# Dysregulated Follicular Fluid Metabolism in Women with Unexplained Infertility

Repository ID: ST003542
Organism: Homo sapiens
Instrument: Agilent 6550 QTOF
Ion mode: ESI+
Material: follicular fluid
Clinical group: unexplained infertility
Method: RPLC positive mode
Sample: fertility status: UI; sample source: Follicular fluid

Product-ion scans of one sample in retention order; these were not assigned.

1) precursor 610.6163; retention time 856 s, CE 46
strong (>30%): 174.088 195.061 282.275 310.305
medium (5-30%): 159.065 175.092 196.065 236.125 249.096 281.291 309.321
weak (<5%): 160.074 193.101 397.202

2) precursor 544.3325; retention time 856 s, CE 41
strong (>30%): 104.105 184.070
medium (5-30%): 105.107 124.996 185.078
weak (<5%): 119.082 121.097 133.084 166.064 174.125 184.109 203.050 256.259 312.290

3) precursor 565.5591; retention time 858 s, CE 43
strong (>30%): 282.275 310.306
medium (5-30%): 283.275 309.320
weak (<5%): 104.108 124.995 281.291 299.305 311.307 322.240

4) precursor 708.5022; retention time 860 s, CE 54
strong (>30%): 184.071 439.195 495.259
medium (5-30%): 124.999 185.071 186.074 307.104 327.072 383.135 424.674 493.433 551.323
weak (<5%): 125.999 416.297

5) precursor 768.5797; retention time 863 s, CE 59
strong (>30%): 184.070
medium (5-30%): 124.998
weak (<5%): 104.105 146.979 166.059 185.071

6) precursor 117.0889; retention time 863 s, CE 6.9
strong (>30%): 115.054

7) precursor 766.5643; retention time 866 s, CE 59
strong (>30%): 184.070
medium (5-30%): 124.998 185.073
weak (<5%): 104.106 126.996 146.977 168.063 185.165 186.075 257.045 386.686

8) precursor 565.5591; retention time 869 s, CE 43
strong (>30%): 282.274 310.305
medium (5-30%): 281.289 309.318
weak (<5%): 283.275 503.288

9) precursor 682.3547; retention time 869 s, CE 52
strong (>30%): 104.105 175.009 227.043 238.874 337.017 393.077 469.106 479.253
medium (5-30%): 163.145 260.985 279.208 461.340 525.181 680.605

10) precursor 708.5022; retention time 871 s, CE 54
strong (>30%): 184.070 383.135 495.259
medium (5-30%): 124.998 185.072 186.073 187.079 195.071 327.078 439.198
weak (<5%): 104.105 127.000 442.908 551.322

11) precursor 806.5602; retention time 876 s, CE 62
strong (>30%): 184.070
medium (5-30%): 124.999 146.977 166.059 186.075
weak (<5%): 104.106 109.100 125.131 185.083 265.274 354.120 549.080 594.232

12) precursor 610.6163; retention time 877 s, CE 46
strong (>30%): 174.089 195.062 282.275 310.306
medium (5-30%): 139.072 167.068 196.068 200.103 236.122 281.290 309.324 397.206
weak (<5%): 148.072 192.097

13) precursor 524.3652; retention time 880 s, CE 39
strong (>30%): 104.106 184.070
medium (5-30%): 124.997 166.058
weak (<5%): 185.075 339.283

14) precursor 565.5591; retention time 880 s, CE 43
strong (>30%): 282.274 310.306
medium (5-30%): 281.290 283.277 309.322
weak (<5%): 104.103 111.088 123.114 236.994 311.309

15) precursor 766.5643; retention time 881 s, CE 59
strong (>30%): 184.070
medium (5-30%): 104.106 124.998 185.073 186.072
weak (<5%): 102.126 135.077 146.980 166.060 296.056 542.892

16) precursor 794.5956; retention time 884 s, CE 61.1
strong (>30%): 184.070
medium (5-30%): 104.105 124.997 185.074
weak (<5%): 119.082 120.963 122.981 166.058 332.156 362.373

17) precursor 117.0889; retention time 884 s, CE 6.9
strong (>30%): 115.050 117.087

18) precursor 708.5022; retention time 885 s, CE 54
strong (>30%): 184.071 439.198 495.261
medium (5-30%): 124.998 186.079 327.072 383.134
weak (<5%): 100.988 164.110 185.070 191.102 313.264 316.923 551.323

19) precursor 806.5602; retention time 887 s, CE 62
strong (>30%): 184.070
medium (5-30%): 124.999 146.977
weak (<5%): 104.110 109.097 163.009 166.063 250.030 289.252

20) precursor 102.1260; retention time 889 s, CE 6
strong (>30%): 102.126

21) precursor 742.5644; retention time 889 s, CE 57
strong (>30%): 184.070
medium (5-30%): 124.998
weak (<5%): 104.103 128.070 137.129 145.099 163.013 166.061 173.130 177.128 211.198 321.166

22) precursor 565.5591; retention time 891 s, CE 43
strong (>30%): 282.274 310.305
medium (5-30%): 281.291 283.277 309.321 311.309
weak (<5%): 132.077 221.068 282.079 308.290 337.099

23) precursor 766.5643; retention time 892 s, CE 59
strong (>30%): 184.070
medium (5-30%): 124.997 185.072 186.075
weak (<5%): 127.001 145.095 146.977 282.270

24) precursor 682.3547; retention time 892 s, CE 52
strong (>30%): 104.103 337.017 400.178
medium (5-30%): 114.062 147.111 184.073 239.041 256.192 314.096 393.081 526.808 535.283 581.230 582.440

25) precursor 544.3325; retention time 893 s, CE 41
strong (>30%): 104.105 184.070
medium (5-30%): 105.108 124.998 142.074 166.060 258.046 485.258
weak (<5%): 146.979 185.074 243.064 246.072 258.091 348.162

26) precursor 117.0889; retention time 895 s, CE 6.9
strong (>30%): 100.957

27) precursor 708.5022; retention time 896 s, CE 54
strong (>30%): 184.069 383.134 439.197 495.258
medium (5-30%): 104.104 124.996 185.072 186.075 195.094 322.246 327.068
weak (<5%): 317.079 396.756 399.209

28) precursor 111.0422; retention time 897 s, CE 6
strong (>30%): 111.042
medium (5-30%): 111.090
weak (<5%): 110.059 110.097 111.112

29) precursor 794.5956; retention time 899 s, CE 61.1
strong (>30%): 184.070
medium (5-30%): 124.996 186.072
weak (<5%): 104.106 120.963 166.059 185.077 192.104 201.162

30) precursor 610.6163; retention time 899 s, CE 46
strong (>30%): 174.087 195.061 282.274 310.305
medium (5-30%): 132.078 159.063 175.090 188.103 192.099 196.064 281.291 309.319 311.310 397.201

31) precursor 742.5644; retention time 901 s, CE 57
strong (>30%): 184.070
medium (5-30%): 104.021 124.997
weak (<5%): 104.104 123.113 142.937 146.976 181.022 240.093 288.099 328.996 419.250 441.669 513.158

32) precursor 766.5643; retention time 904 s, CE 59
strong (>30%): 184.070
medium (5-30%): 104.104 124.997 185.072 186.071
weak (<5%): 107.083 147.116 166.056 329.255 719.151

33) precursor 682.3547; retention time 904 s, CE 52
strong (>30%): 147.113 155.082 337.019
medium (5-30%): 125.092 174.943 196.863 325.071 361.057 413.043 469.108 510.061 525.171 581.231 628.064

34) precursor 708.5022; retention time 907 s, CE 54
strong (>30%): 184.070 439.196 495.259
medium (5-30%): 104.106 124.998 185.074 241.931 327.060 383.134
weak (<5%): 126.001 161.100 174.121 186.071 341.242

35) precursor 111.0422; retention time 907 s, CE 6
strong (>30%): 111.042
medium (5-30%): 111.089
weak (<5%): 110.042 111.077

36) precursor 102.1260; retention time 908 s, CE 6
strong (>30%): 102.126
weak (<5%): 102.088

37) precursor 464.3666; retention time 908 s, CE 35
strong (>30%): 104.021 111.041 120.087 149.020 462.298
medium (5-30%): 119.078 121.091 123.114 138.901 180.076 201.123 210.121 447.236 462.401

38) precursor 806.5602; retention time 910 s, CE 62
strong (>30%): 184.069
medium (5-30%): 124.995 146.981 166.060
weak (<5%): 104.103 105.068 121.098 135.114 157.156 185.074 299.180 330.950

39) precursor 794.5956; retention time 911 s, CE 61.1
strong (>30%): 184.070
medium (5-30%): 104.105 124.998 146.979
weak (<5%): 114.088 129.014 164.939 186.075 213.105 283.260 546.305

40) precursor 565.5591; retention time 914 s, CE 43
strong (>30%): 282.275 310.307
medium (5-30%): 281.291 283.277 309.320
weak (<5%): 109.097 119.083 177.092 207.019 214.212 299.301 311.303 507.078

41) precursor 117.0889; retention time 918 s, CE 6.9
strong (>30%): 117.053

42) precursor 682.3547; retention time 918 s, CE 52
strong (>30%): 104.106 202.940 209.158 226.985 283.097 306.276 337.016 393.075 469.108 517.165 535.831 547.087 581.240 644.500

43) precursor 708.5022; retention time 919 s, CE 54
strong (>30%): 184.069 439.196 495.258
medium (5-30%): 124.997 135.096 159.115 166.059 185.071 186.072 209.113 307.105 327.073 383.134 545.166

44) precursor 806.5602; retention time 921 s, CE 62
strong (>30%): 124.998 184.070
medium (5-30%): 104.102 146.980
weak (<5%): 107.083 109.099 122.057 166.059 186.072 205.093 701.439

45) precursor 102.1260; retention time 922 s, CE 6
strong (>30%): 102.126
weak (<5%): 102.090

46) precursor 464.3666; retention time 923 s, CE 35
strong (>30%): 149.019
medium (5-30%): 107.082 108.998 112.070 120.088 121.062 121.089 135.078 138.903 255.083 256.137 291.133 314.066 388.208

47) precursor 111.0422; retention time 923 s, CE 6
strong (>30%): 111.042
medium (5-30%): 111.077
weak (<5%): 110.059 111.090

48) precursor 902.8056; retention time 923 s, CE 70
strong (>30%): 104.103 109.097 124.996 146.977 163.011 184.071 278.991
medium (5-30%): 105.069 247.948 279.998 465.218 502.318 504.333 541.181

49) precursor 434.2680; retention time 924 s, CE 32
strong (>30%): 105.068 121.063 129.052
medium (5-30%): 106.074 107.044 111.040 121.097 128.066 148.085 179.082 181.114 185.126 199.054 317.134

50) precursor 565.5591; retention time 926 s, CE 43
strong (>30%): 282.275 310.306
medium (5-30%): 281.290 283.277 309.320 311.308
weak (<5%): 114.088 284.087

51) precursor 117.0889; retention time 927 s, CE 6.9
strong (>30%): 116.053
medium (5-30%): 117.053

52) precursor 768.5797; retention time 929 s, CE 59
strong (>30%): 184.070
medium (5-30%): 124.997 185.074
weak (<5%): 104.105 166.059

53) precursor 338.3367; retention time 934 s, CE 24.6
strong (>30%): 100.074 111.114 121.099 122.099 135.113 139.109 156.135 256.257 281.145
medium (5-30%): 107.085 134.948 137.129 185.206 282.160

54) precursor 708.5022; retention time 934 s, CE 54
strong (>30%): 124.997 184.071 495.259
medium (5-30%): 104.106 121.099 146.980 185.075 216.059 274.821 327.074 383.133 439.196
weak (<5%): 148.888 219.936

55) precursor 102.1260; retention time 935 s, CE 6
strong (>30%): 102.126
weak (<5%): 102.093 102.104

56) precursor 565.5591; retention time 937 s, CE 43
strong (>30%): 282.275 310.306
medium (5-30%): 283.275 309.319 311.307
weak (<5%): 146.979 208.163 281.288

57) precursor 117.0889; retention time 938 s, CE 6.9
strong (>30%): 104.060

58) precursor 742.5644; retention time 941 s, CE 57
strong (>30%): 184.070
medium (5-30%): 104.104 111.043 124.997
weak (<5%): 102.087 119.082 121.102 166.060 203.003 244.886 341.304 371.157 379.731 537.485

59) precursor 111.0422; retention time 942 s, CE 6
strong (>30%): 111.042
medium (5-30%): 111.077
weak (<5%): 111.093

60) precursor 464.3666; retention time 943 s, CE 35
strong (>30%): 102.060 120.085 149.020 211.082 271.097 462.299
medium (5-30%): 108.042 111.040 119.082 122.103 136.082 138.903 143.067 358.059

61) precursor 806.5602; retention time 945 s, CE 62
strong (>30%): 124.998 184.070
medium (5-30%): 140.146 146.976 159.058 185.074
weak (<5%): 148.118 187.147 322.730 328.997 515.944

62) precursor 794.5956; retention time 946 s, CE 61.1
strong (>30%): 184.071
medium (5-30%): 124.998 185.072
weak (<5%): 131.007 146.978 163.012 264.261

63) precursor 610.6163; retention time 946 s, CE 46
strong (>30%): 174.089 195.062 282.275 310.306
medium (5-30%): 104.106 159.063 167.068 175.093 196.068 236.122 281.289 309.320
weak (<5%): 152.043 160.071

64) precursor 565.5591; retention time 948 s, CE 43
strong (>30%): 282.275 310.307
medium (5-30%): 281.289 283.278 309.320 311.311
weak (<5%): 104.103 117.067 121.063 174.121 213.126 218.085

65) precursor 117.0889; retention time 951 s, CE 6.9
strong (>30%): 117.065

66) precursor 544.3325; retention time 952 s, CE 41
strong (>30%): 104.105 124.997 184.071
medium (5-30%): 105.110 166.060
weak (<5%): 123.115 133.100 146.978 163.139 165.105 213.121 312.291 373.205 431.244

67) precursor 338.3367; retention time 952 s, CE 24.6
strong (>30%): 100.074 109.099 111.078 111.114 114.090 121.097 137.128 139.109 149.133 153.124 207.080 254.123 256.265 265.126

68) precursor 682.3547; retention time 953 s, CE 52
strong (>30%): 114.088 133.100 147.114 184.071 298.826 308.290 366.774 382.998 404.858 469.106 480.729 497.187 525.171 581.234

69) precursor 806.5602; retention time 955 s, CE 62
strong (>30%): 184.070
medium (5-30%): 119.082 124.998 146.979 313.264 380.692
weak (<5%): 129.065 166.060 184.099 209.113 556.158

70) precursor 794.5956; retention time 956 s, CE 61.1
strong (>30%): 184.070
medium (5-30%): 124.997 185.074
weak (<5%): 104.104 105.109 125.997 146.979 166.059

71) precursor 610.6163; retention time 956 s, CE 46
strong (>30%): 174.089 195.060 282.275 310.306
medium (5-30%): 159.067 175.093 192.099 236.124 281.290 309.320 397.204
weak (<5%): 149.056 196.067 448.187

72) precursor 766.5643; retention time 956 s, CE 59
strong (>30%): 184.070
medium (5-30%): 104.106 124.999 185.072 186.074
weak (<5%): 126.005 131.083 207.996

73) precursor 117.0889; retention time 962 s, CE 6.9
strong (>30%): 117.068

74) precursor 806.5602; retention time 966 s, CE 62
strong (>30%): 184.070
medium (5-30%): 124.996 146.977 209.114 233.880
weak (<5%): 104.105 119.085 124.109 185.074 189.123 220.903 275.270 285.134 447.350

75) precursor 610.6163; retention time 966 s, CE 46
strong (>30%): 174.088 195.062 282.275 310.306
medium (5-30%): 196.067 236.123 281.290 309.321
weak (<5%): 132.078 137.058 143.070 160.070 167.068 176.103

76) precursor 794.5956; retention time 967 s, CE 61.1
strong (>30%): 184.070
medium (5-30%): 104.105 124.998 131.082 185.073 209.113
weak (<5%): 109.100 111.040 184.165 209.128 221.001 237.110 262.078

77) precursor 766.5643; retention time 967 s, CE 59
strong (>30%): 184.070
medium (5-30%): 104.106 124.997 166.060 185.072
weak (<5%): 127.000 186.074

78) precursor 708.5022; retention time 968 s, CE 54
strong (>30%): 124.998 184.070 439.195 495.258
medium (5-30%): 104.105 185.074 186.074 327.070 365.189 383.134
weak (<5%): 100.988 109.100 127.001 267.263

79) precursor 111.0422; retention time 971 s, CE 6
strong (>30%): 111.042
medium (5-30%): 111.078
weak (<5%): 110.056

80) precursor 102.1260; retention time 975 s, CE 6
strong (>30%): 102.126

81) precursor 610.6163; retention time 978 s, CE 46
strong (>30%): 174.088 195.062 282.274 310.306
medium (5-30%): 139.074 144.078 152.044 175.091 192.099 196.064 236.123 265.128 281.289 309.316

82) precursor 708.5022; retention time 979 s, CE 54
strong (>30%): 124.995 184.070 439.197 495.258
medium (5-30%): 104.106 111.114 185.072 190.126 275.086 297.863 302.109 327.069 383.137 450.187

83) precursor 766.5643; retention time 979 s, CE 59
strong (>30%): 184.070
medium (5-30%): 124.998 185.073
weak (<5%): 102.126 111.040 126.000 146.980 166.058 313.264 526.177

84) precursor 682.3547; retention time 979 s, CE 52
strong (>30%): 104.104 149.129 163.009 185.074 227.174 291.097 322.803 337.021 348.747 378.214 393.081 489.331 525.166 565.279

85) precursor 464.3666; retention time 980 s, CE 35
strong (>30%): 121.089 149.021 150.024 162.944 462.292
medium (5-30%): 119.082 163.043 183.085 184.068 185.221 259.121 280.961 297.178 407.135

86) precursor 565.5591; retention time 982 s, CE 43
strong (>30%): 282.275 310.306
medium (5-30%): 281.292 283.277 309.321 311.307
weak (<5%): 327.330

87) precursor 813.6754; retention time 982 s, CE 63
strong (>30%): 184.070
medium (5-30%): 124.998
weak (<5%): 166.059 185.073

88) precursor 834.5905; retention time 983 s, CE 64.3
strong (>30%): 124.998 184.069
medium (5-30%): 104.104 119.085 146.979 166.059 185.072 200.910 255.997 341.301 360.353 437.195 501.271
weak (<5%): 109.063

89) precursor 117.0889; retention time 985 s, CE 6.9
strong (>30%): 116.046 117.068
medium (5-30%): 116.106

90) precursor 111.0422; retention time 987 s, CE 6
strong (>30%): 111.042
weak (<5%): 110.034 110.058 111.088

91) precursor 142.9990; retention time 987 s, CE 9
strong (>30%): 100.091 100.953 117.068 141.054
medium (5-30%): 142.999
